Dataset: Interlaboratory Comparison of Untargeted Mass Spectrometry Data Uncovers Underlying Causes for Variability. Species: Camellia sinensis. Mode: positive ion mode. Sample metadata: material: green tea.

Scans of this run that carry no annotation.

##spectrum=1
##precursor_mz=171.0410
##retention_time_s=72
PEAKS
70.957|6
71.930|11
72.937|9
81.033|5
84.046|15
85.029|7
89.073|4
89.941|90
96.962|85
97.962|10
109.029|12
112.077|4
112.957|97
113.964|15
114.946|6
125.024|6
127.039|11
128.951|66
129.103|22
129.954|12
130.050|17
130.087|12
130.967|100
131.970|6
147.047|3
153.019|64
154.024|8
155.974|4
158.082|65

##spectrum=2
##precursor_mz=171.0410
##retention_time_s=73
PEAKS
55.933|4
70.959|4
71.930|9
72.936|7
81.032|4
84.045|31
85.029|4
87.946|4
89.072|5
89.941|71
90.942|5
96.962|64
97.965|7
101.060|3
102.055|4
107.013|9
109.029|11
111.988|4
112.956|86
113.961|10
114.971|4
125.025|5
127.042|11
128.951|49
129.104|23
129.953|10
130.050|18
130.087|8
130.967|71
131.931|4
131.969|5
137.988|4
153.019|26
154.023|3
158.082|100

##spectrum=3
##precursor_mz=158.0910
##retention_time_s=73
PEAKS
69.034|8
72.044|19
72.939|10
84.044|16
84.962|7
85.029|45
86.003|10
93.066|8
95.015|5
95.973|7
96.962|84
97.969|100
97.993|19
98.984|11
100.937|8
100.977|5
101.946|6
103.052|5
107.000|57
111.093|17
112.075|20
114.971|5
115.965|19
116.006|53
116.978|11
117.936|51
117.960|9
120.077|6
120.085|6
130.064|8
130.087|65
131.054|10
133.064|5
135.948|6
139.008|5
140.071|10

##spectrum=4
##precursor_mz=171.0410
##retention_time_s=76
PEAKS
55.933|3
70.959|4
71.929|13
72.937|7
84.045|15
87.946|4
89.070|4
89.940|98
96.962|85
97.963|12
107.013|5
107.951|4
109.027|11
110.963|4
111.983|4
112.957|100
112.980|4
113.962|9
114.950|4
127.039|6
128.952|56
129.102|11
129.959|5
130.051|9
130.086|4
130.967|95
131.932|4
131.971|10
148.977|3
153.021|22
158.082|52
171.039|12

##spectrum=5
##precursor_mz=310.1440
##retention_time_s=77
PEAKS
97.031|4
120.081|35
121.085|3
127.040|11
132.081|18
139.042|3
143.058|6
144.085|5
156.083|3
161.071|5
162.092|4
165.020|4
165.057|4
166.088|45
167.089|7
178.086|19
179.088|6
182.084|4
198.089|4
202.083|4
230.915|7
231.918|4
244.097|9
246.113|24
247.114|4
250.884|3
264.123|81
265.126|17
282.132|9
292.118|100
293.121|21
294.123|5

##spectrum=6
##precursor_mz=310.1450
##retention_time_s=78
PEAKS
97.028|7
120.083|26
121.085|4
127.040|5
132.081|16
136.076|3
143.058|5
145.053|4
153.016|3
161.069|10
165.056|4
166.087|31
178.087|24
195.088|4
198.091|5
230.912|7
233.049|3
244.097|20
246.112|15
249.873|4
250.880|3
263.764|3
264.124|70
265.126|12
282.132|3
292.118|100
293.121|14

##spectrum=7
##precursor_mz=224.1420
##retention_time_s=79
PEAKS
60.080|3
79.055|6
93.070|34
94.074|5
97.968|9
116.073|5
119.050|5
121.066|32
122.068|3
137.966|3
141.959|6
150.947|4
163.038|3
165.056|100
165.911|4
166.059|11
167.072|6
167.916|4
179.031|3
182.962|4

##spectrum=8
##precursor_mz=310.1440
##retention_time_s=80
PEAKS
97.030|7
120.080|25
127.040|6
132.081|12
139.045|3
143.059|14
149.022|5
156.075|6
158.083|7
161.067|6
162.070|5
163.040|7
166.088|28
178.088|17
179.084|4
181.969|3
195.083|6
195.098|3
198.092|7
225.997|4
228.101|7
230.906|4
230.921|7
233.917|4
244.096|21
246.114|17
247.117|3
248.090|6
249.870|3
250.878|6
264.123|67
265.128|17
273.010|4
282.138|4
292.118|100
293.120|17

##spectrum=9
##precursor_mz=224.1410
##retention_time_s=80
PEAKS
79.053|8
93.071|38
94.076|4
97.969|8
113.967|4
116.074|7
119.051|3
121.065|30
122.070|3
137.967|6
141.937|4
141.961|9
163.038|4
165.055|100
165.916|3
166.056|9
167.907|4

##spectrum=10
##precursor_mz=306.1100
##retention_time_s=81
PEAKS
120.081|8
123.052|5
127.040|5
135.049|4
138.055|16
139.040|100
140.043|12
143.057|3
147.044|6
147.053|4
151.040|12
153.020|5
158.081|10
163.038|16
166.087|11
168.066|23
175.037|8
181.050|12
193.052|6
217.048|6
221.983|10
223.940|9
224.950|8
230.916|21
245.041|6
246.112|5
247.059|4
249.873|13
250.882|5
264.123|16
264.135|4
264.969|7
265.972|6
288.057|6
289.088|3
292.119|28

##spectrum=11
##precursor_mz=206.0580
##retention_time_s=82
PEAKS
79.023|25
84.961|55
110.956|27
116.913|31
117.065|11
122.965|11
126.945|21
134.922|60
147.047|17
149.061|45
149.945|100
150.062|21
150.952|23
152.999|11
159.048|17
160.041|72
161.064|21
162.065|13
163.041|22
164.109|17
164.967|11
164.983|19
165.958|12
166.915|13
167.911|37
167.955|61
168.919|31
177.055|16
178.053|18
181.057|14
188.034|32
189.025|13
189.054|23
191.034|17
191.945|12
192.039|21

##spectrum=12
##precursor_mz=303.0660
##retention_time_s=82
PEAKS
112.076|11
138.056|65
139.039|100
142.050|13
147.046|19
151.040|21
153.019|12
158.081|33
163.040|32
168.069|15
175.040|20
179.032|41
189.055|12
193.051|20
199.041|26
201.052|12
203.032|12
203.052|29
205.051|14
217.051|35
221.993|16
223.939|45
224.948|11
229.052|18
233.043|26
234.044|14
235.059|53
245.043|27
257.044|31
259.054|14
261.040|50
264.969|39
265.969|11
275.057|16
285.042|21
287.058|48

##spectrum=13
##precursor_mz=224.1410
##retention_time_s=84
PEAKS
72.043|5
79.054|10
93.071|33
97.968|15
101.953|3
106.033|4
119.050|5
120.011|3
121.066|24
141.960|8
163.038|5
165.056|100
165.914|4
166.060|16
167.914|3
177.056|10
179.035|4
182.965|3

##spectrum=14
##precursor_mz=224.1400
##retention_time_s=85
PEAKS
58.066|4
72.044|14
79.055|6
93.070|35
97.967|8
101.950|7
106.033|7
107.992|5
113.962|4
119.050|7
120.010|7
121.066|31
137.967|4
138.004|4
141.960|4
153.909|3
163.038|6
165.056|100
166.060|13
177.053|3
179.032|12
208.010|5

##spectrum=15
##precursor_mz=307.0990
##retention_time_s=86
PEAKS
57.049|10
71.050|10
113.060|22
123.045|13
136.933|11
138.058|11
139.040|91
140.043|17
144.048|27
147.045|12
151.040|29
153.017|17
154.086|13
163.039|33
164.040|9
165.056|11
177.058|11
200.905|16
205.046|12
215.036|10
221.990|23
222.019|9
223.934|10
224.951|9
230.917|100
249.041|13
249.870|93
250.879|22
259.067|9
262.990|11
265.078|10
265.973|14
266.986|10
269.015|9
289.073|15
291.057|20

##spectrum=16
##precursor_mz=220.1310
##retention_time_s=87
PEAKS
72.044|5
85.065|9
90.056|100
91.058|5
93.069|5
95.049|5
98.024|13
100.040|3
103.076|9
113.060|5
116.035|21
121.065|8
124.076|17
134.956|18
136.932|3
142.086|13
160.098|6
163.040|4
165.055|22
166.087|6
174.114|5
177.055|3
178.946|4
184.098|41
185.102|5
202.108|62
203.110|4

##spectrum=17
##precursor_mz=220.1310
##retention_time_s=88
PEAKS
79.056|5
85.066|6
90.055|100
91.059|4
93.070|18
95.049|5
97.969|5
98.023|9
103.077|13
113.058|4
116.035|25
119.050|11
121.065|21
124.076|15
134.957|48
135.957|6
136.933|8
139.039|4
141.932|4
142.087|14
159.042|4
160.097|6
163.039|10
165.055|60
166.086|4
174.111|3
177.056|9
178.122|10
178.946|11
182.961|3
184.098|44
185.099|8
195.065|4
202.109|65
203.109|9
205.052|4

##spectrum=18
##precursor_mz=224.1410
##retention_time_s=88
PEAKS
58.065|3
79.047|3
79.055|7
91.056|4
93.071|29
97.969|9
113.966|4
121.066|26
122.071|3
137.965|4
139.041|5
141.957|6
163.038|5
165.055|100
165.914|5
166.058|11
177.049|4
177.059|6
205.015|3

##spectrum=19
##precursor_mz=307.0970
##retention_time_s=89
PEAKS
112.074|5
123.045|4
139.040|100
140.037|7
140.045|7
151.039|10
158.080|5
163.042|11
165.000|14
165.021|6
177.027|5
177.989|5
179.033|9
181.052|10
197.050|4
201.013|4
205.990|13
221.987|5
223.062|6
229.046|4
230.918|32
232.019|6
233.040|4
233.982|17
249.872|19
249.999|7
250.876|7
250.978|5
250.992|5
251.995|38
260.944|5
261.042|8
265.970|7
270.004|9
292.113|6
293.023|5

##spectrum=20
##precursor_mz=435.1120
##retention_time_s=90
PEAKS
112.080|6
139.039|51
153.015|6
163.039|5
165.021|17
179.037|25
181.051|17
193.045|6
195.030|7
205.050|10
207.029|45
219.030|16
220.029|7
221.047|6
233.963|5
235.993|6
249.033|11
249.045|14
250.046|6
251.056|7
261.956|4
267.050|33
268.041|5
269.066|6
274.038|7
279.048|6
282.107|10
287.975|6
319.084|11
333.063|21
334.066|7
349.969|8
371.083|6
375.071|100
376.080|16
419.078|5

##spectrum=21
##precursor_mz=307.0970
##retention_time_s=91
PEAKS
139.039|100
140.041|7
151.038|6
163.039|14
164.999|7
169.049|4
181.050|10
181.073|6
205.989|15
219.018|6
223.061|6
230.918|5
233.984|11
247.061|3
250.002|3
250.987|5
251.994|43
270.004|5

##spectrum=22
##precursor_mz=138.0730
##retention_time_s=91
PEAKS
53.002|5
58.986|5
65.037|19
66.046|6
67.054|5
68.996|6
69.045|22
80.944|12
80.974|19
81.043|7
82.049|7
83.050|12
83.062|16
86.004|7
93.033|46
94.038|6
95.047|14
96.054|18
96.963|18
97.969|16
97.997|6
98.963|92
98.985|50
100.957|27
107.001|9
108.057|14
109.041|19
110.072|100
111.044|51
111.073|8
112.045|5
121.030|64
121.970|7
122.035|17
122.060|48
123.044|17

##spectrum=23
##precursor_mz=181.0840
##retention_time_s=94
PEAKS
56.941|4
95.974|7
97.969|100
98.961|5
98.974|6
100.932|6
108.056|4
110.073|4
113.965|10
135.045|14
135.067|4
137.084|16
138.067|20
139.039|6
141.959|35
145.027|5
153.054|10
154.051|6
163.040|50
163.062|31
164.045|10
165.023|3

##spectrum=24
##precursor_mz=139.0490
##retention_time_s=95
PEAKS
60.985|8
65.039|25
67.056|9
68.998|9
83.049|41
93.033|28
95.051|8
97.969|19
98.961|100
98.985|60
100.958|36
102.013|72
111.044|80
115.054|10
121.029|91
122.035|11

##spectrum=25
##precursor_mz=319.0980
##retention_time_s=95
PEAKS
123.045|5
127.040|4
133.028|4
139.040|89
140.043|7
147.043|7
151.040|100
152.042|7
153.019|9
153.054|15
155.036|6
163.040|30
165.056|5
169.051|9
179.033|10
181.050|26
189.057|7
193.051|10
217.051|4
219.029|4
231.068|12
233.081|15
241.050|4
243.065|4
247.068|4
259.051|4
259.064|10
260.062|4
269.046|8
273.076|4
275.057|11
283.061|6
287.057|6
301.071|22
303.050|7
305.068|7

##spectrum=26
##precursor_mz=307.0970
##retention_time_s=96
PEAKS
139.040|100
140.043|10
151.040|4
163.040|13
169.051|4
181.051|10
195.067|3
230.916|3

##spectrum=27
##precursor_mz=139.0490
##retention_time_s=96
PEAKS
57.045|20
60.985|6
65.038|10
67.054|5
69.034|5
79.021|7
80.945|12
80.975|12
83.049|16
86.006|16
93.033|17
95.049|8
96.963|11
97.029|15
97.970|25
98.962|100
98.984|75
99.965|4
100.958|34
102.014|88
109.028|4
110.071|7
111.016|5
111.045|38
112.048|6
121.029|42
121.076|7
121.973|13
122.034|5
125.026|10

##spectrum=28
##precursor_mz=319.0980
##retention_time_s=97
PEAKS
107.053|4
123.043|13
135.046|7
139.040|100
151.040|91
152.044|13
153.017|16
153.057|11
155.034|14
163.040|25
165.057|4
167.033|5
179.034|11
181.049|19
189.058|8
191.066|6
193.048|8
203.032|6
213.036|5
217.052|11
229.050|5
231.065|7
233.078|12
241.052|5
259.061|15
261.044|6
269.039|7
269.053|11
275.056|6
277.072|5
283.059|7
287.056|21
301.072|19
303.049|6
303.098|4
305.068|14

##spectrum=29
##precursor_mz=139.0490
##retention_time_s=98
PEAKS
57.043|4
65.038|13
74.974|7
80.944|4
80.974|9
81.033|9
82.071|4
83.054|10
93.036|8
96.043|3
96.079|3
96.960|5
97.031|6
97.969|21
98.037|5
98.962|100
98.985|60
99.965|5
100.958|29
102.014|56
108.963|6
109.027|4
111.045|35
113.058|7
115.055|9
120.028|3
120.039|4
121.030|23
121.077|4
121.972|3
122.067|5
123.045|7
125.025|6
126.027|6

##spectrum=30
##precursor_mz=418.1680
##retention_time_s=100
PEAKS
177.055|5
205.049|21
206.052|4
250.107|100
251.111|16
262.106|14
274.109|4
327.087|8
355.081|5
400.139|15
401.140|4

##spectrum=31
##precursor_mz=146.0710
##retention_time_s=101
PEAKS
91.054|11
117.061|3
118.066|100
119.049|4
119.069|10

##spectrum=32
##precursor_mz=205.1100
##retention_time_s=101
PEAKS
118.066|13
132.082|5
144.082|18
146.061|88
147.064|10
159.092|8
170.061|6
188.071|100
189.074|15

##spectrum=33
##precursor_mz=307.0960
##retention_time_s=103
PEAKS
123.045|4
125.025|4
139.040|100
140.042|5
151.035|6
153.017|16
163.038|10
175.040|5
180.958|6
181.048|9
191.031|5
193.044|4
201.056|7
203.035|6
205.052|6
215.141|6
217.051|7
221.045|10
221.985|12
229.051|5
230.915|13
231.033|8
233.039|6
233.054|4
242.047|4
243.170|7
245.042|7
247.061|7
248.944|4
249.041|20
249.873|15
261.041|8
263.059|5
265.972|7
266.960|8
296.971|4

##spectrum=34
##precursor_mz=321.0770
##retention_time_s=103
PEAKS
125.022|4
127.039|6
139.039|100
140.043|9
151.040|17
152.045|4
153.019|12
155.034|17
163.040|6
179.033|3
183.029|11
229.050|5
233.044|3
247.060|4
257.043|5
259.057|3
275.055|10
277.070|4
287.055|3
303.049|10
305.065|29
306.068|6

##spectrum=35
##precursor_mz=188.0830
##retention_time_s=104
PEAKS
100.040|10
100.076|7
115.038|5
118.066|26
128.071|96
129.075|6
132.941|7
142.067|3
143.074|4
144.082|22
145.083|4
146.061|100
147.064|11
150.953|15
170.063|6
170.081|6

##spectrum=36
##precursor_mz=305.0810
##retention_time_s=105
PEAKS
123.045|3
127.040|9
139.040|100
140.043|6
151.040|23
153.019|8
155.034|10
163.039|10
169.052|3
179.033|5
181.051|8
230.920|3
277.070|4
287.060|3
289.072|3

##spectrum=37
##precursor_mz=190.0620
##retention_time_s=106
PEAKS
144.045|100
145.049|11
150.952|4
162.056|21
172.040|36
173.044|4

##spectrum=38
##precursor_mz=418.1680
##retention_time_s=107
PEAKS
104.071|5
112.082|3
139.042|13
153.019|7
177.056|6
205.049|19
206.051|4
217.052|5
250.107|100
251.111|15
252.089|23
253.065|4
257.082|3
262.106|13
274.111|5
319.079|40
327.083|4
330.062|3
355.084|4
379.987|3
385.100|3
400.139|13
401.149|4
403.101|4

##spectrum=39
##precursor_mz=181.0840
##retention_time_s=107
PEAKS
56.943|3
95.974|6
97.970|100
98.968|12
100.932|9
113.965|9
124.052|36
141.960|38
163.042|5
165.021|8

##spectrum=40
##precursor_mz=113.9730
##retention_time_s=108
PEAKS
50.955|3
55.019|9
66.883|10
70.061|5
72.937|100
77.039|34
84.048|5
85.065|9
89.038|11
90.048|6
91.056|20
92.128|4
95.048|8
95.064|4
99.084|7
